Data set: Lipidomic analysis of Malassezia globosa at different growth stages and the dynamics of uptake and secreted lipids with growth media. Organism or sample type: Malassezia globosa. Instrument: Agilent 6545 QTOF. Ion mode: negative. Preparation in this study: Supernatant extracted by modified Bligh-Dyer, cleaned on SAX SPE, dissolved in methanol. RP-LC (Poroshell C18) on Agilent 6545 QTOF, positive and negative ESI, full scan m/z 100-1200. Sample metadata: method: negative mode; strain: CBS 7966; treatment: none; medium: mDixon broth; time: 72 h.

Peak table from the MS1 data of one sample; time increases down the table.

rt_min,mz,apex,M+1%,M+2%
26.76,180.973,1.2e3,-,-
26.76,161.004,9.0e2,-,-
26.78,399.313,1.1e3,-,-
26.78,190.019,1.2e3,-,-
26.78,393.173,1.0e3,-,-
26.79,488.371,9.2e2,-,-
26.79,454.292,1.1e3,-,-
26.81,119.052,1.3e3,-,-
26.81,444.322,1.2e3,-,-
26.81,232.013,9.9e2,-,-
26.81,461.329,1.5e3,-,-
26.81,730.621,1.4e3,-,-
26.81,762.602,1.1e3,-,-
26.81,129.976,9.6e2,-,-
26.81,414.328,9.4e2,-,-
26.82,429.268,1.4e3,28,-
26.82,500.366,1.1e3,-,-
26.82,657.394,1.0e3,59,-
26.83,415.317,1.9e3,-,-
26.83,413.309,1.6e3,-,-
26.83,501.362,1.8e3,-,-
26.83,414.311,1.2e3,-,-
26.83,527.450,8.9e2,-,-
26.84,416.324,1.6e3,-,-
26.84,170.833,1.1e3,-,-
26.84,309.176,1.0e3,-,-
26.84,487.364,1.9e3,-,-
26.84,444.353,9.6e2,-,-
26.87,446.320,1.4e3,-,-
26.88,326.189,8.8e2,-,-
26.89,118.996,1.1e3,-,-
26.89,474.315,1.5e3,-,-
26.89,381.232,1.3e3,-,-
26.90,472.315,1.6e3,-,-
26.90,490.319,1.2e3,-,-
26.90,116.921,1.0e3,-,-
26.90,163.004,9.6e2,-,-
26.91,134.894,1.8e3,-,-
26.91,187.003,1.1e3,-,-
26.92,488.370,8.6e2,-,-
26.92,175.874,1.3e3,-,-
26.93,593.132,1.0e3,-,-
26.93,118.001,9.0e2,-,-
26.93,573.311,8.9e2,-,-
26.93,312.173,1.1e3,-,-
26.93,207.010,9.9e2,-,-
26.93,118.900,8.4e2,-,-
26.94,337.206,1.6e3,-,-
26.94,133.924,9.7e2,-,-
26.94,501.307,1.4e3,-,-
26.94,824.633,1.3e3,-,-
26.94,543.316,8.7e2,-,-
26.95,500.311,1.1e3,-,-
26.95,471.333,9.5e2,-,-
26.95,588.898,9.0e2,-,-
26.95,572.313,8.4e2,-,-
26.96,490.319,1.6e3,-,-
26.96,265.148,1.0e3,-,-
26.96,399.313,9.7e2,-,-
26.96,158.975,1.5e3,-,-
26.96,769.623,1.4e3,-,-
26.96,416.325,1.4e3,-,-
26.96,826.631,1.3e3,-,-
26.96,136.892,9.2e2,-,-
26.96,397.314,8.3e2,-,-
26.97,756.628,1.7e3,54,-
26.97,559.330,1.1e3,-,-
26.97,142.925,1.5e3,-,-
26.97,501.321,9.9e2,-,-
26.98,475.311,1.1e3,-,-
26.98,133.923,8.9e2,-,-
26.98,207.011,8.8e2,-,-
26.99,825.630,1.8e3,-,-
27.00,418.326,1.2e3,-,-
27.01,770.624,9.0e2,-,-
27.02,154.984,1.0e3,-,-
27.03,462.332,1.1e3,-,-
27.03,335.013,1.1e3,-,-
27.03,478.321,8.4e2,-,-
27.04,218.928,1.9e3,-,-
27.04,517.321,1.7e3,-,-
27.04,533.316,1.0e3,-,-
27.04,533.332,9.3e2,-,-
27.04,414.321,8.3e2,-,-
27.04,518.323,1.1e3,-,-
27.05,415.321,1.6e3,-,-
27.06,532.317,1.8e3,-,-
27.06,179.034,9.4e2,-,-
27.06,428.307,1.9e3,-,-
27.07,116.920,1.1e3,-,-
27.08,532.321,1.8e3,-,-
27.08,102.005,1.0e3,-,-
27.08,533.324,1.0e3,-,-
27.09,556.373,1.1e3,-,-
27.09,529.323,1.1e3,-,-
27.09,176.004,9.8e2,-,-
27.09,157.016,1.8e3,-,-
27.09,557.370,1.4e3,-,-
27.10,139.007,1.7e3,-,-
27.10,430.306,1.2e3,-,-
